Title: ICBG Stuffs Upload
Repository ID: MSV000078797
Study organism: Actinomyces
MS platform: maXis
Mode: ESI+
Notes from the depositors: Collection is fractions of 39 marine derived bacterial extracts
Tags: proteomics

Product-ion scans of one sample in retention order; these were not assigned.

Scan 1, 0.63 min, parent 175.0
[175.0 100]
[165.1 21]
[158.0 32]
[157.0 92]
[143.0 49]
[141.0 21]
[140.0 22]
[139.0 78]
[135.0 34]
[134.9 48]
[132.0 21]
[128.3 24]
[125.0 25]
[122.9 21]
[121.0 39]
[120.9 29]
[117.2 30]
[116.9 21]
[115.4 20]
[111.0 21]
[108.1 6]
[108.0 6]
[107.5 15]
[92.5 10]
[71.2 30]
[63.7 17]
[59.9 14]
[54.0 18]

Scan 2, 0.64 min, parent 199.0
[196.9 18]
[193.0 26]
[185.0 24]
[177.0 36]
[175.0 50]
[168.9 17]
[165.5 25]
[159.0 20]
[158.9 22]
[157.0 100]
[153.0 18]
[152.9 21]
[141.0 19]
[139.4 21]
[139.0 23]
[138.9 57]
[134.9 17]
[122.9 21]
[121.0 17]
[120.9 25]
[119.0 21]
[119.0 19]
[116.9 18]
[115.7 29]
[115.2 20]
[101.8 17]
[80.4 27]
[74.0 21]

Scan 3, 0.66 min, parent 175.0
[175.0 69]
[171.0 22]
[164.7 23]
[159.0 50]
[158.0 28]
[157.0 92]
[156.9 37]
[154.0 25]
[149.0 24]
[143.0 30]
[141.3 26]
[141.0 23]
[139.9 29]
[139.0 100]
[137.7 26]
[134.9 23]
[134.0 23]
[125.0 59]
[122.9 29]
[121.0 25]
[121.0 30]
[116.9 30]
[107.9 22]
[107.0 23]
[91.2 29]
[82.7 28]
[71.8 23]
[47.7 37]

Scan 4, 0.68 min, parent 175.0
[175.0 64]
[168.9 23]
[166.9 33]
[164.0 20]
[158.0 21]
[157.0 100]
[156.9 21]
[156.4 18]
[143.0 18]
[141.0 19]
[139.9 27]
[139.0 75]
[134.0 18]
[127.9 22]
[126.5 20]
[125.0 19]
[121.0 38]
[118.0 23]
[117.9 18]
[117.0 20]
[107.0 20]
[98.0 19]
[94.3 20]
[89.9 18]
[85.3 22]
[67.3 18]
[65.0 18]
[45.3 20]

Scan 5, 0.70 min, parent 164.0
[155.0 36]
[152.9 35]
[143.0 42]
[142.6 20]
[136.2 17]
[135.0 27]
[134.9 65]
[134.5 44]
[134.0 100]
[129.0 30]
[127.9 37]
[125.7 9]
[125.0 98]
[124.8 19]
[124.8 33]
[120.9 15]
[118.9 29]
[116.9 40]
[114.8 32]
[108.2 9]
[107.5 30]
[107.5 9]
[107.0 42]
[99.1 37]
[89.0 35]
[79.5 16]
[78.0 40]
[49.1 32]

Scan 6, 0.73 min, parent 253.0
[252.9 22]
[236.9 21]
[235.0 81]
[230.0 22]
[219.0 16]
[216.9 46]
[209.3 16]
[208.9 30]
[203.9 16]
[201.0 16]
[199.9 20]
[198.9 100]
[193.0 16]
[190.9 17]
[190.3 16]
[187.0 15]
[183.9 20]
[183.0 18]
[180.9 21]
[178.9 15]
[177.9 18]
[169.9 20]
[161.5 16]
[101.2 17]
[100.7 16]
[98.0 17]
[56.1 18]
[52.0 18]

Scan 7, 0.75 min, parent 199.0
[193.0 23]
[180.9 25]
[177.0 44]
[175.0 100]
[171.0 27]
[170.9 27]
[164.6 26]
[159.0 44]
[157.0 55]
[153.9 20]
[153.0 21]
[146.4 21]
[141.0 73]
[140.0 28]
[139.0 85]
[137.4 21]
[134.9 46]
[123.1 27]
[122.9 20]
[121.9 33]
[121.0 21]
[116.0 25]
[107.0 26]
[105.3 24]
[94.8 27]
[88.3 21]
[61.9 21]
[59.7 20]

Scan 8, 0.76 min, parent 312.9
[312.9 29]
[312.9 23]
[296.9 28]
[294.9 100]
[292.9 28]
[291.4 23]
[290.9 29]
[286.9 21]
[286.9 22]
[281.9 30]
[276.9 48]
[260.9 46]
[259.9 29]
[259.4 32]
[258.9 54]
[254.9 26]
[252.9 24]
[239.9 31]
[228.9 24]
[227.9 23]
[209.6 34]
[169.5 21]
[167.9 27]
[158.9 27]
[149.0 21]
[130.2 29]
[127.9 30]
[118.9 24]

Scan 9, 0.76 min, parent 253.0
[253.0 17]
[250.4 12]
[240.9 15]
[235.9 12]
[234.9 100]
[230.9 12]
[218.9 24]
[216.9 61]
[210.9 12]
[208.9 22]
[198.9 55]
[195.6 14]
[193.9 16]
[193.1 13]
[185.9 12]
[183.9 12]
[180.9 19]
[176.9 13]
[174.1 12]
[172.9 18]
[168.5 14]
[167.9 11]
[129.3 13]
[123.1 14]
[117.9 14]
[83.6 15]
[58.6 12]
[50.0 13]

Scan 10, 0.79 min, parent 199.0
[194.9 25]
[185.5 30]
[177.0 74]
[176.9 25]
[175.0 100]
[171.0 32]
[159.0 57]
[157.0 30]
[153.0 31]
[151.0 26]
[141.9 26]
[141.0 49]
[138.9 72]
[137.5 25]
[134.9 25]
[132.0 30]
[131.9 31]
[127.9 25]
[124.9 31]
[122.9 43]
[122.8 27]
[121.0 49]
[118.9 27]
[106.4 27]
[54.0 30]
[51.4 25]
[51.0 25]
[49.3 24]

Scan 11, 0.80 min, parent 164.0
[158.9 19]
[155.0 23]
[153.0 23]
[145.1 17]
[144.1 9]
[143.2 16]
[143.1 11]
[143.0 29]
[142.8 10]
[137.4 30]
[137.0 25]
[134.9 26]
[134.0 27]
[127.0 20]
[125.0 100]
[122.1 28]
[120.9 22]
[116.9 17]
[116.0 56]
[111.0 30]
[107.0 26]
[104.5 25]
[98.0 39]
[91.0 21]
[89.0 25]
[82.9 20]
[79.8 23]
[50.3 28]

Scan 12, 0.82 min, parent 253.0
[253.0 15]
[236.9 26]
[235.9 13]
[235.0 12]
[234.9 100]
[217.9 19]
[217.9 15]
[216.9 21]
[216.9 12]
[208.9 18]
[203.9 13]
[200.9 22]
[199.9 15]
[198.9 55]
[193.9 14]
[184.9 13]
[180.9 24]
[176.9 14]
[175.6 12]
[168.9 14]
[167.4 13]
[166.9 12]
[158.9 13]
[153.9 12]
[139.0 12]
[134.9 13]
[79.7 12]
[77.8 14]

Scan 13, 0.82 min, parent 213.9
[203.0 32]
[198.9 29]
[180.0 28]
[175.0 29]
[171.0 26]
[167.9 30]
[164.0 42]
[157.0 32]
[157.0 30]
[155.5 36]
[155.0 48]
[153.9 45]
[150.9 29]
[136.8 35]
[136.0 34]
[134.9 60]
[134.0 88]
[132.9 29]
[126.5 31]
[125.0 68]
[124.9 30]
[123.0 31]
[116.9 32]
[116.0 100]
[98.0 42]
[89.0 37]
[71.7 26]
[55.4 23]

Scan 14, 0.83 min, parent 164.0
[153.0 43]
[146.5 44]
[143.0 54]
[139.0 47]
[136.9 43]
[136.0 23]
[135.0 35]
[134.9 80]
[134.0 68]
[127.0 15]
[125.0 100]
[124.9 29]
[121.3 39]
[118.0 41]
[116.9 43]
[116.0 47]
[113.0 43]
[108.3 7]
[107.0 60]
[106.5 12]
[93.0 32]

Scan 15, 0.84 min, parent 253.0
[253.0 14]
[253.0 16]
[236.9 16]
[235.9 30]
[235.0 16]
[234.9 75]
[230.4 16]
[223.4 16]
[217.9 24]
[216.9 90]
[208.9 16]
[208.4 14]
[200.9 20]
[198.9 100]
[185.9 16]
[185.4 14]
[180.9 63]
[176.9 14]
[174.9 19]
[164.9 16]
[157.0 26]
[134.9 14]
[132.9 14]
[127.9 15]
[122.6 15]
[110.0 15]
[80.1 14]
[75.3 19]

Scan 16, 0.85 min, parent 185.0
[185.0 27]
[175.0 28]
[173.0 27]
[164.0 27]
[159.0 28]
[143.5 30]
[143.0 35]
[143.0 26]
[142.4 26]
[139.0 43]
[138.9 52]
[135.0 54]
[134.9 33]
[134.5 31]
[134.0 100]
[133.0 38]
[127.9 32]
[125.5 28]
[125.0 83]
[118.9 28]
[116.9 32]
[116.0 26]
[116.0 65]
[114.0 29]
[107.0 57]
[98.0 28]
[91.9 30]
[89.0 31]

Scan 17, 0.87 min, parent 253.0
[253.0 34]
[239.9 21]
[236.9 25]
[236.0 21]
[234.9 99]
[227.1 22]
[217.9 18]
[217.2 20]
[216.9 53]
[210.1 18]
[208.9 19]
[199.9 19]
[198.9 100]
[192.4 20]
[181.9 21]
[176.9 24]
[164.9 19]
[155.5 20]
[151.0 18]
[139.0 19]
[131.4 20]
[124.7 23]
[120.7 24]
[114.1 19]
[112.9 20]
[66.1 19]
[56.2 22]
[45.5 23]

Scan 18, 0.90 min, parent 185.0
[173.0 27]
[164.0 28]
[157.0 25]
[155.0 23]
[143.9 26]
[143.5 26]
[143.0 54]
[139.4 29]
[134.9 41]
[134.5 26]
[134.0 100]
[128.9 29]
[127.0 24]
[126.0 30]
[125.5 25]
[125.0 62]
[123.2 35]
[121.0 25]
[119.9 25]
[116.0 32]
[107.3 28]
[107.0 51]
[106.9 20]
[100.0 23]
[99.0 22]
[98.0 52]
[89.0 22]
[52.9 26]

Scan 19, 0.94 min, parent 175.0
[175.0 65]
[164.0 58]
[159.0 24]
[157.1 30]
[157.0 100]
[151.0 28]
[143.0 31]
[139.0 67]
[136.9 26]
[134.9 39]
[134.0 32]
[134.0 27]
[133.0 23]
[129.1 26]
[125.0 27]
[123.0 26]
[121.9 24]
[118.9 37]
[117.5 24]
[117.0 28]
[106.7 29]
[90.9 22]
[89.0 34]
[80.5 26]
[66.0 22]
[65.1 24]
[51.4 25]
[45.6 29]

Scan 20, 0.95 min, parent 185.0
[175.0 43]
[164.0 48]
[156.0 41]
[155.0 78]
[143.5 50]
[143.0 47]
[143.0 47]
[141.0 48]
[140.0 49]
[139.4 59]
[139.0 51]
[138.0 42]
[134.0 44]
[134.0 41]
[129.7 43]
[125.0 100]
[123.1 42]
[120.9 41]
[119.8 44]
[118.9 63]
[116.0 87]
[107.5 56]
[107.0 46]
[102.0 52]
[98.0 45]
[89.5 52]
[89.0 54]
[59.0 43]

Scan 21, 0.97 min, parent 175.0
[175.0 67]
[158.0 37]
[157.0 100]
[146.5 35]
[143.0 37]
[139.0 59]
[137.4 35]
[134.0 41]
[130.0 36]
[127.9 44]
[122.9 70]
[120.9 33]
[118.3 37]
[116.9 33]
[110.0 32]
[107.0 41]
[103.7 39]
[103.4 46]
[103.1 39]
[100.0 32]
[89.9 50]
[72.8 39]
[72.5 36]
[71.1 43]
[65.3 34]
[50.2 36]
[48.0 34]
[45.7 42]

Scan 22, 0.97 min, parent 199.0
[196.9 26]
[187.9 32]
[177.0 20]
[175.0 100]
[159.0 25]
[158.0 18]
[157.0 96]
[154.6 26]
[152.8 20]
[141.0 46]
[140.0 20]
[139.0 93]
[139.0 45]
[134.9 28]
[132.0 21]
[122.9 59]
[121.0 25]
[116.9 40]
[115.4 25]
[114.0 29]
[95.7 28]
[84.7 24]
[82.3 24]
[72.7 21]
[62.1 27]
[58.2 24]
[46.6 22]
[46.1 26]

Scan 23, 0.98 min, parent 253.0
[253.0 15]
[237.0 25]
[236.0 16]
[234.9 100]
[217.9 20]
[216.9 46]
[215.9 15]
[199.9 20]
[199.4 15]
[198.9 77]
[196.1 13]
[191.4 14]
[183.9 27]
[180.9 35]
[176.9 13]
[174.4 15]
[173.0 15]
[168.3 16]
[159.0 16]
[154.1 13]
[140.9 15]
[132.9 13]
[121.0 13]
[111.0 15]
[99.0 14]
[67.1 14]
[59.0 13]
[56.0 14]

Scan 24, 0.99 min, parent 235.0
[234.9 75]
[218.0 27]
[216.9 53]
[215.3 23]
[212.9 33]
[208.9 25]
[200.9 41]
[199.9 30]
[198.9 100]
[198.7 28]
[195.9 25]
[186.9 33]
[180.9 30]
[174.5 30]
[168.9 37]
[165.9 29]
[165.0 32]
[160.9 23]
[151.0 24]
[149.0 34]
[146.9 29]
[132.9 56]
[125.9 32]
[122.2 31]
[121.0 37]
[116.0 30]
[82.2 37]
[70.5 27]

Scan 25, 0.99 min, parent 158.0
[153.0 14]
[152.9 14]
[143.5 21]
[143.2 4]
[143.0 30]
[136.0 21]
[135.0 25]
[134.9 16]
[134.5 28]
[134.0 100]
[133.4 26]
[127.0 21]
[126.0 27]
[125.9 19]
[125.0 69]
[117.1 6]
[116.9 7]
[116.0 21]
[112.0 28]
[107.0 25]
[100.1 14]
[98.5 23]
[98.0 44]
[89.4 22]
[88.9 25]
[77.6 27]

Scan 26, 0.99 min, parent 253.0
[253.0 20]
[248.9 17]
[236.9 27]
[235.9 22]
[235.9 18]
[235.0 100]
[234.3 17]
[231.9 19]
[218.9 14]
[217.9 14]
[216.9 52]
[198.9 34]
[182.9 21]
[180.9 26]
[167.9 14]
[159.0 13]
[146.0 17]
[140.9 14]
[139.0 15]
[137.8 18]
[132.9 17]
[127.5 14]
[108.5 16]
[81.3 18]
[55.1 16]
[52.2 13]
[47.9 15]
[47.1 17]

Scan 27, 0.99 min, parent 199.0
[184.0 18]
[177.0 18]
[177.0 16]
[176.0 17]
[175.0 46]
[172.0 18]
[169.0 13]
[159.0 14]
[159.0 28]
[158.0 36]
[157.0 54]
[145.9 11]
[144.9 15]
[141.0 22]
[140.0 17]
[139.0 100]
[137.1 16]
[134.9 17]
[134.9 15]
[123.0 34]
[121.2 18]
[121.0 27]
[116.9 21]
[96.9 12]
[93.4 12]
[82.0 13]
[75.0 17]
[61.7 20]

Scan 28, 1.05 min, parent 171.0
[157.0 26]
[153.0 44]
[150.6 13]
[143.0 56]
[139.0 45]
[137.0 43]
[135.6 15]
[134.9 78]
[134.0 49]
[127.9 43]
[127.7 10]
[125.0 96]
[120.9 32]
[118.9 47]
[118.3 42]
[116.9 33]
[116.0 100]
[107.9 13]
[98.0 11]
[93.1 35]
[92.9 32]
[91.7 46]

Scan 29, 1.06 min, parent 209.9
[196.9 24]
[175.0 17]
[168.9 21]
[164.0 28]
[162.0 21]
[153.0 17]
[146.0 21]
[143.9 26]
[143.0 23]
[140.7 21]
[139.0 17]
[136.9 26]
[135.9 21]
[134.9 21]
[134.0 24]
[133.4 17]
[125.0 23]
[122.3 24]
[120.9 23]
[118.0 19]
[117.0 24]
[116.0 100]
[107.0 28]
[105.0 18]
[98.0 21]
[94.8 21]
[65.7 25]
[64.3 17]

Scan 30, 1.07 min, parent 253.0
[252.9 21]
[240.1 21]
[239.9 21]
[236.9 21]
[234.9 97]
[218.9 27]
[216.9 86]
[208.9 22]
[200.9 21]
[199.9 39]
[198.9 100]
[195.4 25]
[186.4 27]
[181.9 23]
[180.9 22]
[172.4 20]
[168.9 24]
[165.9 26]
[165.0 20]
[164.9 30]
[164.0 24]
[153.0 27]
[141.3 21]
[131.0 21]
[128.6 20]
[93.7 23]
[84.8 23]
[54.8 21]

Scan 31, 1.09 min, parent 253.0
[253.0 51]
[244.9 20]
[239.9 27]
[235.9 20]
[234.9 79]
[233.4 23]
[221.9 24]
[217.9 28]
[216.9 58]
[208.9 21]
[200.9 37]
[198.9 100]
[194.9 21]
[193.9 22]
[192.9 24]
[191.4 20]
[183.9 19]
[181.7 21]
[180.9 38]
[179.9 20]
[176.9 19]
[167.9 19]
[148.9 19]
[139.0 21]
[121.0 27]
[97.0 20]
[74.3 22]
[52.5 21]

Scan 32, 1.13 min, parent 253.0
[252.9 24]
[238.9 16]
[236.9 18]
[235.9 19]
[234.9 100]
[230.9 16]
[223.0 14]
[216.9 46]
[216.9 14]
[216.6 21]
[211.6 17]
[209.9 20]
[208.9 14]
[205.9 17]
[201.9 15]
[198.9 54]
[186.9 15]
[180.9 15]
[177.9 14]
[156.9 17]
[146.1 14]
[139.0 16]
[132.9 17]
[121.0 15]
[102.1 18]
[78.6 18]
[61.8 17]
[50.7 17]

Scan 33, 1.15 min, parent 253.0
[253.0 50]
[249.9 22]
[236.0 15]
[234.9 100]
[232.0 13]
[221.9 15]
[218.9 17]
[216.9 74]
[210.0 14]
[208.9 40]
[200.9 32]
[200.9 28]
[198.9 53]
[193.0 14]
[185.9 16]
[178.9 17]
[177.9 16]
[173.0 16]
[172.9 17]
[169.0 14]
[167.9 19]
[165.9 14]
[139.4 13]
[124.6 14]
[98.0 13]
[91.0 18]
[83.5 17]
[58.3 15]

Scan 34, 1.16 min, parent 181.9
[175.0 26]
[167.9 21]
[166.0 24]
[157.0 22]
[155.0 17]
[152.9 21]
[148.9 22]
[144.9 26]
[143.0 42]
[137.0 23]
[134.9 19]
[134.0 17]
[134.0 62]
[125.0 100]
[121.0 27]
[119.9 28]
[116.9 34]
[116.0 31]
[114.0 32]
[112.7 26]
[107.1 4]
[107.0 28]
[103.0 29]
[98.0 26]
[95.1 22]
[89.0 33]
[80.1 10]
[77.2 28]

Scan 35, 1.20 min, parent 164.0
[164.0 64]
[157.0 54]
[153.0 46]
[153.0 52]
[143.0 42]
[136.1 21]
[134.9 73]
[134.5 42]
[134.0 50]
[134.0 86]
[127.5 25]
[125.0 100]
[120.9 36]
[119.9 54]
[117.9 33]
[116.9 72]
[116.0 21]
[116.0 44]
[116.0 47]
[107.0 38]
[98.9 26]
[98.0 57]
[89.8 31]
[89.0 40]
[85.6 30]
[82.2 26]
[73.8 42]
[67.8 21]

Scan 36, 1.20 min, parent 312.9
[308.9 26]
[300.4 30]
[299.9 24]
[296.9 29]
[294.9 40]
[290.9 27]
[286.9 27]
[278.9 24]
[277.9 23]
[276.9 100]
[263.9 23]
[258.9 60]
[238.9 35]
[234.4 33]
[234.4 22]
[230.9 24]
[227.1 23]
[224.9 30]
[214.9 25]
[205.6 24]
[203.9 31]
[181.9 26]
[175.0 33]
[164.0 33]
[163.7 22]
[163.0 28]
[85.6 24]
[58.0 24]

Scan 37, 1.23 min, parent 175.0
[175.0 100]
[173.0 27]
[172.0 25]
[169.0 31]
[166.0 23]
[159.0 29]
[157.0 61]
[156.0 23]
[155.0 23]
[153.0 28]
[141.0 20]
[140.0 24]
[139.0 65]
[135.9 20]
[134.9 45]
[134.5 26]
[134.0 56]
[127.9 32]
[123.0 41]
[117.0 30]
[116.0 24]
[107.0 26]
[99.0 22]
[97.9 19]
[97.5 25]
[87.2 21]
[61.0 23]
[58.2 23]

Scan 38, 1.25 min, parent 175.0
[175.0 79]
[159.0 85]
[157.0 43]
[153.0 28]
[152.6 36]
[151.0 26]
[148.0 21]
[146.0 28]
[141.0 22]
[139.0 20]
[139.0 100]
[138.2 26]
[135.0 30]
[134.5 26]
[134.0 29]
[127.9 28]
[125.7 28]
[123.0 28]
[121.0 23]
[119.0 27]
[116.9 24]
[116.0 23]
[101.0 34]
[75.3 23]
[70.1 23]
[61.2 20]
[59.8 21]
[45.3 19]

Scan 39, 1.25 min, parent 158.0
[151.1 23]
[148.0 29]
[144.0 42]
[143.8 23]
[143.5 34]
[143.5 31]
[143.0 26]
[138.9 26]
[137.0 23]
[135.0 19]
[134.9 26]
[134.5 31]
[134.0 100]
[132.0 27]
[127.0 30]
[125.6 23]
[125.0 26]
[125.0 96]
[120.9 21]
[119.9 13]
[117.8 18]
[116.0 34]
[107.0 32]
[98.0 26]
[89.0 59]
[68.0 25]
[64.0 12]
[52.2 25]

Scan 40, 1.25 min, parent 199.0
[195.0 25]
[193.0 24]
[178.9 25]
[177.0 19]
[177.0 18]
[176.0 20]
[175.0 23]
[175.0 100]
[174.0 24]
[159.0 44]
[157.0 71]
[149.6 20]
[148.9 20]
[145.5 20]
[142.0 32]
[142.0 40]
[141.0 40]
[139.9 19]
[139.3 25]
[139.0 91]
[134.9 38]
[121.9 23]
[121.0 44]
[107.6 23]
[102.5 20]
[75.6 19]
[71.9 28]
[55.2 27]

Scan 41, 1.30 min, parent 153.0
[153.0 10]
[153.0 44]
[136.9 47]
[136.0 44]
[134.9 100]
[116.9 19]
[116.9 34]
[111.0 41]

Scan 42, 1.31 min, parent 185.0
[176.9 13]
[175.0 11]
[164.0 12]
[158.0 16]
[155.0 14]
[154.0 13]
[146.0 14]
[139.0 12]
[139.0 14]
[136.9 16]
[134.9 32]
[134.5 14]
[134.0 100]
[132.6 12]
[125.5 12]
[125.0 32]
[124.7 11]
[120.9 12]
[116.9 20]
[116.0 33]
[112.5 13]
[107.5 12]
[107.0 55]
[101.0 13]
[99.0 23]
[98.0 24]
[89.0 16]
[73.5 11]

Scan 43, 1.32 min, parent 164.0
[164.0 26]
[156.0 22]
[155.0 26]
[153.0 25]
[150.9 21]
[149.9 27]
[143.1 7]
[143.0 32]
[135.0 10]
[134.9 21]
[134.0 23]
[125.5 37]
[125.5 26]
[125.0 100]
[120.9 20]
[116.9 18]
[116.5 25]
[116.0 9]
[107.5 25]
[107.0 25]
[103.1 22]
[98.0 26]
[88.9 28]
[68.9 24]

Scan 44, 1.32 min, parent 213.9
[213.9 60]
[194.9 34]
[191.9 52]
[185.9 44]
[177.0 42]
[175.0 39]
[173.5 49]
[170.9 41]
[164.0 69]
[157.0 58]
[152.0 55]
[143.5 56]
[143.0 47]
[139.0 48]
[137.5 63]
[135.0 58]
[134.9 51]
[134.0 38]
[132.9 42]
[125.0 100]
[124.8 47]
[116.0 44]
[110.5 42]
[107.0 59]
[98.5 51]
[93.6 40]
[89.0 65]
[77.1 38]

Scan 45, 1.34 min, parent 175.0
[175.0 26]
[175.0 100]
[174.9 21]
[173.0 22]
[169.0 23]
[164.0 20]
[160.0 22]
[159.0 20]
[157.0 98]
[148.9 19]
[141.0 33]
[139.0 49]
[135.0 21]
[135.0 27]
[134.5 27]
[134.0 25]
[125.5 27]
[125.0 25]
[122.9 41]
[121.0 33]
[120.0 22]
[115.5 24]
[108.0 21]
[101.4 19]
[98.9 19]
[98.5 24]
[77.3 20]
[45.2 18]

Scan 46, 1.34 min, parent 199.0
[195.0 19]
[194.9 16]
[175.0 100]
[171.0 18]
[171.0 16]
[161.0 25]
[159.0 33]
[158.0 16]
[157.0 54]
[143.0 21]
[141.0 45]
[140.0 20]
[139.9 21]
[139.0 77]
[129.0 19]
[127.6 18]
[124.2 23]
[123.0 47]
[121.0 16]
[120.9 16]
[118.9 17]
[116.0 16]
[110.6 20]
[101.9 18]
[84.2 21]
[82.0 19]
[69.7 19]
[49.0 19]

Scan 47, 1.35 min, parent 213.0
[213.1 22]
[194.9 26]
[175.0 33]
[173.0 23]
[167.0 28]
[166.1 22]
[165.9 23]
[163.9 32]
[145.0 33]
[144.0 38]
[143.0 36]
[139.0 24]
[136.5 23]
[135.0 25]
[134.5 36]
[134.0 74]
[128.3 22]
[126.0 27]
[125.0 100]
[123.0 28]
[121.1 24]
[120.9 25]
[116.0 46]
[114.0 25]
[108.0 24]
[107.0 59]
[99.5 23]
[98.0 29]

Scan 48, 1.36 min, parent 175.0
[175.0 100]
[163.0 21]
[161.1 23]
[157.0 90]
[155.0 22]
[150.9 20]
[149.0 20]
[147.0 23]
[144.0 27]
[143.0 32]
[140.9 29]
[139.0 87]
[138.0 24]
[134.9 44]
[134.0 26]
[132.0 20]
[123.0 20]
[120.9 26]
[117.5 28]
[116.9 20]
[116.0 27]
[113.0 22]
[107.0 42]
[98.5 25]
[98.0 23]
[97.5 21]
[78.2 22]
[55.6 21]

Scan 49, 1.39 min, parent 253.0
[253.0 25]
[237.9 12]
[237.0 12]
[236.0 28]
[235.8 12]
[234.9 100]
[217.9 12]
[217.9 22]
[217.1 14]
[216.9 47]
[211.8 15]
[209.4 16]
[208.9 16]
[204.4 11]
[200.9 13]
[200.0 13]
[198.9 37]
[195.4 14]
[183.9 18]
[180.9 20]
[177.9 11]
[168.9 11]
[167.9 11]
[147.1 12]
[144.7 16]
[132.9 14]
[121.0 14]
[64.1 11]

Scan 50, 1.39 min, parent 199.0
[194.9 16]
[193.0 13]
[177.0 32]
[176.0 24]
[175.0 83]
[161.0 16]
[159.0 14]
[157.0 100]
[143.0 23]
[142.0 18]
[141.0 23]
[140.8 11]
[138.9 34]
[138.0 17]
[134.9 14]
[133.9 15]
[127.4 13]
[123.0 16]
[121.0 24]
[120.9 15]
[107.0 13]
[99.1 14]
[93.6 14]
[74.8 16]
[62.9 12]
[57.9 15]
[57.6 17]
[47.3 12]

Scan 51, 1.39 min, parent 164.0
[157.0 13]
[156.0 21]
[155.0 8]
[146.0 18]
[144.8 11]
[136.8 8]
[136.0 19]
[135.2 8]
[135.0 27]
[134.9 23]
[134.0 80]
[130.0 15]
[126.0 46]
[125.5 23]
[125.0 100]
[120.9 15]
[116.9 21]
[116.5 10]
[116.0 26]
[111.0 21]
[108.6 4]
[107.0 28]
[98.0 46]
[82.3 15]
